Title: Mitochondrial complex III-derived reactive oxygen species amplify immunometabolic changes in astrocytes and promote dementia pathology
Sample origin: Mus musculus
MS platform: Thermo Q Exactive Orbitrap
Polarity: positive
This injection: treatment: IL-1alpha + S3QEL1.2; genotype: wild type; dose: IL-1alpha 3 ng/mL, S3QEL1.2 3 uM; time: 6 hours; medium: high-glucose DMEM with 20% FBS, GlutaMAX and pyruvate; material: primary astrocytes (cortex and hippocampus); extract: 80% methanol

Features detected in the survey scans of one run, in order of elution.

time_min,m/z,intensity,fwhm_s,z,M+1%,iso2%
6.68,435.137,5.7e4,16,-,-,-
6.68,870.338,5.6e4,9,-,-,-
6.68,388.029,5.3e4,11,-,-,-
6.68,121.065,5.0e4,10,-,-,-
6.68,165.078,4.3e4,11,-,-,-
6.68,914.302,4.1e4,7,-,-,-
6.68,695.357,3.9e4,18,-,-,-
6.68,102.046,3.9e4,11,-,-,-
6.70,131.049,4.8e5,10,1,12,-
6.70,171.112,4.4e5,67,-,-,-
6.70,394.161,3.3e5,12,1,34,-
6.70,248.076,1.5e5,15,-,-,-
6.70,251.076,1.3e5,16,-,-,-
6.70,148.076,1.2e5,12,-,-,-
6.70,584.171,1.0e5,11,1,18,-
6.70,156.076,9.8e4,29,-,-,-
6.70,473.093,8.4e4,15,1,40,-
6.70,204.042,8.1e4,12,-,-,-
6.70,161.107,7.3e4,10,-,-,-
6.70,683.291,6.8e4,10,1,58,-
6.70,705.273,6.8e4,9,1,27,-
6.70,375.116,6.5e4,13,-,-,-
6.70,759.571,6.4e4,10,-,-,-
6.70,178.123,5.8e4,50,-,-,-
6.70,169.133,5.4e4,51,-,-,-
6.70,330.008,5.0e4,21,-,-,-
6.70,137.071,4.0e4,73,-,-,-
6.72,105.042,4.7e5,200,-,-,-
6.72,562.176,3.2e5,13,-,-,-
6.72,107.049,1.7e5,15,-,-,-
6.72,188.068,1.6e5,12,-,-,-
6.72,749.237,1.5e5,10,1,51,-
6.72,77.038,1.1e5,9,-,-,-
6.72,119.073,1.0e5,13,-,-,-
6.72,104.057,8.4e4,12,-,-,-
6.72,871.341,5.7e4,7,-,-,-
6.72,261.121,5.5e4,12,-,-,-
6.72,311.135,5.2e4,10,-,-,-
6.72,353.134,4.9e4,12,-,-,-
6.72,133.076,4.9e4,12,-,-,-
6.72,295.027,4.9e4,17,-,-,-
6.72,353.147,4.6e4,7,-,-,-
6.72,126.021,4.6e4,19,-,-,-
6.72,331.165,4.0e4,6,-,-,-
6.72,780.550,3.4e4,9,-,-,-
6.72,244.063,3.4e4,7,-,-,-
6.72,556.169,3.3e4,9,-,-,-
6.74,413.155,3.0e5,13,-,-,-
6.74,213.098,1.2e5,13,-,-,-
6.74,226.024,1.2e5,20,-,-,-
6.74,398.114,8.5e4,15,-,-,-
6.74,451.111,8.1e4,11,-,-,-
6.74,495.075,5.5e4,10,-,-,-
6.74,116.107,5.4e4,32,-,-,-
6.74,172.075,5.4e4,13,-,-,-
6.74,142.035,4.3e4,6,-,-,-
6.76,104.070,4.6e5,19,-,-,-
6.76,416.142,2.5e5,16,1,28,-
6.76,250.051,1.9e5,18,-,-,-
6.76,245.149,1.3e5,17,-,-,-
6.76,270.148,1.1e5,27,-,-,-
6.76,291.100,8.1e4,16,-,-,-
6.76,225.013,7.8e4,15,-,-,-
6.76,564.176,5.8e4,6,-,-,-
6.76,134.129,5.8e4,10,-,-,-
6.76,415.152,5.0e4,12,-,-,-
6.76,396.158,4.8e4,10,-,-,-
6.76,182.081,4.8e4,11,-,-,-
6.76,399.718,4.6e4,13,-,-,-
6.76,196.004,3.8e4,76,-,-,-
6.76,455.069,3.7e4,13,-,-,-
6.78,76.076,4.1e5,12,-,-,-
6.78,148.097,3.5e5,13,-,-,-
6.78,194.084,9.5e4,30,-,-,-
6.78,193.154,6.5e4,10,-,-,-
6.78,215.139,6.4e4,23,-,-,-
6.78,137.082,4.7e4,9,-,-,-
6.80,151.144,6.0e4,10,-,-,-
6.80,213.142,5.7e4,220,-,-,-
6.80,241.104,4.5e4,11,-,-,-
6.80,178.108,3.3e4,17,-,-,-
6.82,484.228,3.5e5,9,1,33,16
6.82,133.099,2.5e5,5,-,-,-
6.82,506.210,1.9e5,9,1,39,-
6.82,528.192,1.3e5,7,1,32,-
6.82,164.070,1.2e5,16,-,-,-
6.82,268.008,6.4e4,22,-,-,-
6.82,832.582,3.3e4,13,-,-,-
6.84,379.171,2.2e5,10,1,35,24
6.84,360.176,1.8e5,11,1,24,-
6.84,382.158,1.5e5,11,1,23,-
6.84,120.048,8.4e4,12,-,-,-
6.84,423.134,4.9e4,7,-,-,-
6.86,132.093,3.2e5,15,-,-,-
6.86,117.113,2.4e5,24,-,-,-
6.86,118.122,2.1e5,15,-,-,-
6.86,363.126,1.3e5,13,-,-,-
6.86,132.987,9.5e4,13,-,-,-
6.86,169.097,5.8e4,18,-,-,-
6.86,305.095,5.6e4,6,-,-,-
6.86,215.157,4.8e4,35,-,-,-
6.86,417.126,4.6e4,7,-,-,-
6.86,193.008,3.9e4,10,-,-,-
6.86,223.019,3.7e4,10,-,-,-
6.86,401.153,3.6e4,8,-,-,-
6.86,151.086,3.6e4,10,-,-,-
6.88,204.115,4.0e5,16,-,-,-
6.88,812.542,4.2e4,10,-,-,-
6.88,241.227,4.0e4,5,-,-,-
6.88,439.109,3.9e4,9,-,-,-
6.88,127.058,3.8e4,11,-,-,-
6.90,450.244,4.3e5,12,1,38,18
6.90,472.226,2.7e5,11,1,43,-
6.90,494.208,1.6e5,12,1,40,-
6.90,160.097,1.5e5,16,-,-,-
6.92,102.091,6.4e4,16,-,-,-
6.92,354.045,5.4e4,5,-,-,-
6.92,289.069,4.9e4,7,-,-,-
6.92,257.123,4.5e4,34,-,-,-
6.94,226.105,2.7e5,13,-,-,-
6.94,205.120,1.6e5,13,-,-,-
6.94,118.080,1.5e5,10,-,-,-
6.94,85.028,1.3e5,11,-,-,-
6.94,461.226,1.0e5,12,-,-,-
6.94,236.124,9.0e4,15,-,-,-
6.94,112.087,6.5e4,21,-,-,-
6.96,202.118,2.2e5,17,-,-,-
6.96,145.049,1.2e5,13,-,-,-
6.96,700.418,9.3e4,8,-,-,-
6.96,591.305,9.1e4,10,-,-,-
6.96,217.092,8.6e4,13,-,-,-
6.96,222.055,8.2e4,26,-,-,-
6.96,613.300,5.7e4,7,-,-,-
6.96,625.289,5.7e4,10,-,-,-
6.96,818.636,5.5e4,10,-,-,-
6.96,191.048,5.4e4,7,-,-,-
6.96,153.066,5.3e4,12,-,-,-
6.96,732.607,4.9e4,8,-,-,-
6.96,407.238,4.7e4,6,-,-,-
6.96,127.123,4.1e4,12,-,-,-
6.98,326.192,4.7e5,13,1,26,13
6.98,118.081,4.2e5,6,-,-,-
6.98,75.031,7.7e4,10,-,-,-
6.98,162.076,7.2e4,13,-,-,-
6.98,259.190,5.4e4,16,-,-,-
6.98,86.099,5.1e4,12,-,-,-
6.98,502.410,4.5e4,8,-,-,-
7.00,223.165,1.6e5,13,-,-,-
7.00,277.150,1.0e5,13,-,-,-
7.00,86.093,1.0e5,6,-,-,-
7.00,462.221,4.6e4,7,-,-,-
7.00,350.171,4.3e4,12,-,-,-
7.02,132.114,1.1e5,11,-,-,-
7.02,279.098,9.6e4,36,-,-,-
7.02,813.682,6.8e4,30,-,-,-
7.02,87.093,5.5e4,11,-,-,-
7.02,427.106,5.0e4,10,-,-,-
7.02,151.096,4.8e4,8,-,-,-
7.02,744.382,4.5e4,10,-,-,-
7.02,790.560,3.1e4,68,-,-,-
7.04,321.201,1.2e5,11,-,-,-
7.04,460.239,4.7e4,12,-,-,-
7.04,124.075,4.6e4,28,-,-,-
7.06,118.097,1.0e5,4,-,-,-
7.06,176.131,7.3e4,9,-,-,-
7.06,234.023,6.5e4,22,-,-,-
7.06,128.107,5.8e4,102,-,-,-
7.06,392.287,4.5e4,6,-,-,-
7.06,134.102,3.6e4,13,-,-,-
7.08,209.092,3.6e5,16,1,12,-
7.08,118.092,3.3e5,15,-,-,-
7.08,200.996,5.8e4,65,-,-,-
7.08,195.122,4.0e4,5,-,-,-
7.08,397.160,3.7e4,9,-,-,-
7.08,259.076,3.5e4,7,-,-,-
7.10,548.240,7.0e4,15,-,-,-
7.10,904.588,5.1e4,12,-,-,-
7.10,296.095,4.6e4,10,-,-,-
7.10,142.035,4.0e4,11,-,-,-
7.12,156.042,3.8e5,9,-,-,-
7.12,235.165,3.5e5,11,1,11,-
7.12,128.953,1.4e5,12,-,-,-
7.12,324.090,1.2e5,10,-,-,-
7.12,177.136,1.1e5,15,-,-,-
7.12,257.147,1.1e5,7,-,-,-
7.12,192.065,6.4e4,10,-,-,-
7.12,192.102,5.3e4,10,-,-,-
7.12,178.122,5.0e4,12,-,-,-
7.12,417.158,4.7e4,11,-,-,-
7.12,461.197,4.0e4,7,-,-,-
7.12,221.115,3.7e4,15,-,-,-
7.12,181.094,3.6e4,5,-,-,-
7.14,202.107,2.6e5,15,1,14,-
7.14,283.113,1.4e5,11,-,-,-
7.14,184.097,1.2e5,12,-,-,-
7.14,207.081,1.0e5,36,-,-,-
7.14,247.003,6.2e4,7,-,-,-
7.14,241.103,5.6e4,11,-,-,-
7.14,322.040,5.0e4,7,-,-,-
7.14,483.192,4.8e4,6,-,-,-
7.14,477.166,4.8e4,7,-,-,-
7.14,362.058,4.3e4,11,-,-,-
7.14,400.080,4.1e4,6,-,-,-
7.14,346.084,3.6e4,7,-,-,-
7.14,218.138,3.5e4,9,-,-,-
7.14,840.570,3.4e4,5,-,-,-
7.14,368.055,3.4e4,13,-,-,-
7.14,483.177,3.3e4,6,-,-,-
7.16,373.181,3.5e5,15,1,26,15
7.16,395.163,2.9e5,12,1,25,-
7.16,258.074,2.6e5,16,-,-,-
7.16,332.096,2.5e5,13,-,-,-
7.16,280.055,5.7e4,9,-,-,-
7.16,135.055,5.6e4,25,-,-,-
7.16,329.005,4.1e4,4,-,-,-
7.16,794.567,3.3e4,16,1,56,-
7.18,346.073,6.2e4,11,-,-,-
7.18,270.091,5.9e4,12,-,-,-
7.18,185.165,5.8e4,5,-,-,-
7.18,89.060,5.7e4,15,-,-,-
7.18,278.171,3.9e4,12,-,-,-
7.18,302.108,3.4e4,9,-,-,-
7.18,362.046,3.2e4,5,-,-,-
7.20,94.032,5.1e4,7,-,-,-
7.20,172.169,3.9e4,15,-,-,-
7.20,178.108,3.5e4,12,-,-,-
7.22,813.617,4.5e4,6,-,-,-
7.22,673.308,4.1e4,13,-,-,-
7.22,129.066,4.0e4,9,-,-,-
7.22,181.014,3.4e4,30,-,-,-
7.24,269.087,4.9e5,16,-,-,-
7.24,327.140,1.3e5,12,-,-,-
7.24,368.171,6.2e4,16,-,-,-
7.24,164.067,5.9e4,228,-,-,-
7.26,346.189,1.7e5,15,-,-,-
7.26,220.069,1.5e5,12,-,-,-
7.26,146.092,6.1e4,10,-,-,-
7.26,285.165,5.8e4,11,-,-,-
7.26,350.713,4.5e4,9,-,-,-
7.26,516.261,4.5e4,6,-,-,-
7.26,328.138,4.4e4,15,-,-,-
7.26,351.213,4.1e4,7,-,-,-
7.26,217.129,4.1e4,7,-,-,-
7.26,150.112,4.0e4,61,-,-,-
7.26,544.344,3.7e4,11,-,-,-
7.28,138.066,3.3e5,11,-,-,-
7.28,257.116,2.0e5,18,-,-,-
7.28,256.120,1.9e5,18,-,-,-
7.28,132.119,9.6e4,13,-,-,-
7.28,542.227,8.4e4,13,-,-,-
7.28,132.141,7.7e4,15,-,-,-
7.28,87.093,7.6e4,12,-,-,-
7.28,234.024,6.5e4,16,-,-,-
7.28,521.234,5.1e4,9,-,-,-
7.28,156.102,3.9e4,9,-,-,-
7.28,722.400,3.6e4,7,-,-,-
7.28,354.045,3.4e4,10,-,-,-
7.30,133.107,4.2e5,13,-,-,-
7.30,132.110,2.6e5,12,-,-,-
7.30,180.076,2.6e5,10,-,-,-
7.30,367.168,2.0e5,18,-,-,-
7.30,700.418,1.1e5,11,1,68,51
7.30,199.084,1.0e5,12,-,-,-
7.30,274.113,8.4e4,16,-,-,-
7.30,239.111,8.3e4,11,-,-,-
7.30,80.049,7.6e4,31,-,-,-
7.30,706.537,7.5e4,18,-,-,-
7.30,744.381,6.4e4,7,1,57,-
7.30,115.075,6.3e4,12,-,-,-
7.30,222.079,6.0e4,11,-,-,-
7.30,192.039,4.6e4,15,-,-,-
7.30,167.081,4.5e4,53,-,-,-
7.30,342.169,4.3e4,12,-,-,-
7.30,818.636,4.2e4,7,-,-,-
7.30,161.117,3.7e4,6,-,-,-
7.32,326.192,4.6e5,13,1,25,16
7.32,348.174,3.8e5,18,1,25,13
7.32,174.123,2.5e5,15,-,-,-
7.32,329.142,2.2e5,13,-,-,-
7.32,214.091,1.6e5,18,-,-,-
7.32,591.305,1.2e5,13,1,49,38
7.32,383.142,1.1e5,16,1,14,-
7.32,427.106,7.9e4,14,-,-,-
7.32,613.300,5.6e4,11,-,-,-
7.32,82.065,4.9e4,9,-,-,-
7.32,498.251,4.6e4,6,-,-,-
7.32,126.128,3.9e4,35,-,-,-
7.32,654.331,3.4e4,27,-,-,-
7.34,460.224,4.8e5,16,1,32,14
7.34,347.183,9.9e4,13,-,-,-
7.34,520.232,8.8e4,15,-,-,-
7.34,181.163,6.2e4,110,-,-,-
7.34,178.053,6.0e4,12,-,-,-
7.34,307.147,6.0e4,12,-,-,-
7.34,261.043,5.4e4,15,-,-,-
7.34,522.230,4.3e4,9,-,-,-
7.34,518.182,4.0e4,12,-,-,-
7.34,427.746,3.3e4,6,-,-,-
7.36,405.124,1.4e5,17,1,22,-
7.36,86.099,1.1e5,7,-,-,-
7.36,236.124,7.4e4,18,-,-,-
7.36,365.159,3.7e4,10,-,-,-
7.36,232.103,3.6e4,17,-,-,-
7.36,370.233,3.5e4,7,-,-,-
7.36,100.039,3.5e4,94,-,-,-
7.36,543.229,3.3e4,11,-,-,-
7.36,337.121,3.2e4,6,-,-,-
7.36,796.583,3.2e4,21,-,-,-
7.38,153.066,3.9e4,8,-,-,-
7.38,145.050,3.3e4,10,-,-,-
7.38,252.048,3.2e4,11,-,-,-
7.41,407.223,2.6e5,11,1,28,16
7.41,315.056,3.6e4,32,-,-,-
7.41,238.071,3.5e4,11,-,-,-
7.41,100.050,3.4e4,15,-,-,-
7.41,315.140,3.3e4,6,-,-,-
7.43,389.150,2.1e5,30,1,24,-
7.43,236.074,1.6e5,36,-,-,-
7.43,429.205,9.5e4,9,1,27,-
7.43,278.102,9.1e4,33,-,-,-
7.43,258.068,8.4e4,19,-,-,-
7.43,317.155,8.3e4,13,-,-,-
7.43,276.129,5.7e4,10,-,-,-
7.43,186.038,5.4e4,15,-,-,-
7.43,277.175,5.1e4,6,-,-,-
7.43,206.040,5.0e4,9,-,-,-
7.43,155.087,4.3e4,44,-,-,-
7.43,140.107,4.2e4,68,-,-,-
7.43,489.214,3.6e4,8,-,-,-
7.45,416.212,6.7e4,11,-,-,-
7.45,164.057,5.7e4,10,-,-,-
7.45,211.996,5.3e4,13,-,-,-
7.45,471.154,4.4e4,14,-,-,-
7.45,336.150,4.4e4,11,-,-,-
7.45,159.076,4.0e4,29,-,-,-
7.47,168.063,2.8e5,10,1,8,-
7.47,86.060,1.9e5,16,-,-,-
7.47,318.077,1.8e5,13,1,21,14
7.47,160.108,1.1e5,13,-,-,-
7.47,246.082,1.0e5,13,-,-,-
7.47,358.132,6.8e4,10,-,-,-
7.47,216.058,5.8e4,36,-,-,-
7.47,298.111,4.9e4,10,-,-,-
7.47,449.159,3.8e4,14,-,-,-
7.47,294.033,3.5e4,6,-,-,-
7.47,374.105,3.1e4,8,-,-,-
7.49,207.053,6.8e4,10,-,-,-
7.49,206.056,5.2e4,10,-,-,-
7.49,400.080,4.4e4,9,-,-,-
7.49,378.086,3.5e4,6,-,-,-
7.49,334.051,3.3e4,15,-,-,-
7.51,138.055,2.8e5,16,1,9,-
7.51,227.037,1.9e5,10,1,13,15
7.51,144.927,5.5e4,17,-,-,-
7.51,207.028,3.5e4,12,-,-,-
7.53,178.086,3.2e5,13,1,11,-
7.53,128.953,2.6e5,15,-,-,-
7.53,104.992,1.9e5,116,-,-,-
7.53,126.066,4.3e4,70,-,-,-
7.53,480.219,3.1e4,5,-,-,-
7.55,349.124,6.1e4,9,-,-,-
7.55,258.108,3.7e4,15,-,-,-
7.55,249.001,3.5e4,12,-,-,-
7.58,331.064,5.3e4,25,-,-,-
7.58,214.064,4.7e4,14,-,-,-
7.58,208.025,4.6e4,46,-,-,-
7.58,462.145,4.4e4,9,-,-,-
7.58,418.181,3.9e4,10,-,-,-
7.58,207.103,3.3e4,5,-,-,-
7.60,350.120,7.9e4,15,1,29,-
7.60,165.057,3.2e4,50,-,-,-
7.60,307.019,3.1e4,18,-,-,-
7.62,90.091,3.3e5,15,-,-,-
7.62,194.117,2.7e5,93,-,-,-
7.62,170.117,2.0e5,13,-,-,-
7.62,328.138,1.6e5,14,-,-,-
7.62,309.069,1.5e5,24,1,21,-
7.62,205.086,8.8e4,9,-,-,-
7.62,391.072,7.6e4,11,-,-,-
7.62,350.096,7.6e4,23,-,-,-
7.62,325.104,3.4e4,9,-,-,-
7.62,205.082,3.1e4,9,-,-,-
7.64,287.087,2.3e5,20,1,20,-
7.64,328.114,1.3e5,18,1,24,-
7.64,245.160,8.8e4,11,-,-,-
7.64,453.138,5.4e4,14,-,-,-
7.64,207.124,3.3e4,46,-,-,-
7.66,194.084,1.4e5,19,1,20,-
7.66,265.035,9.0e4,15,-,-,-
7.66,491.177,3.8e4,11,-,-,-
7.66,507.212,3.5e4,10,-,-,-
7.66,334.038,3.5e4,16,-,-,-
7.66,294.085,3.4e4,8,-,-,-
7.68,118.065,2.0e5,14,1,12,-
7.68,159.091,2.0e5,15,-,-,-
7.68,132.081,1.1e5,15,-,-,-
7.68,475.132,8.4e4,13,-,-,-
7.68,143.072,4.6e4,13,-,-,-
7.68,635.245,4.4e4,8,-,-,-
7.68,228.232,3.7e4,55,-,-,-
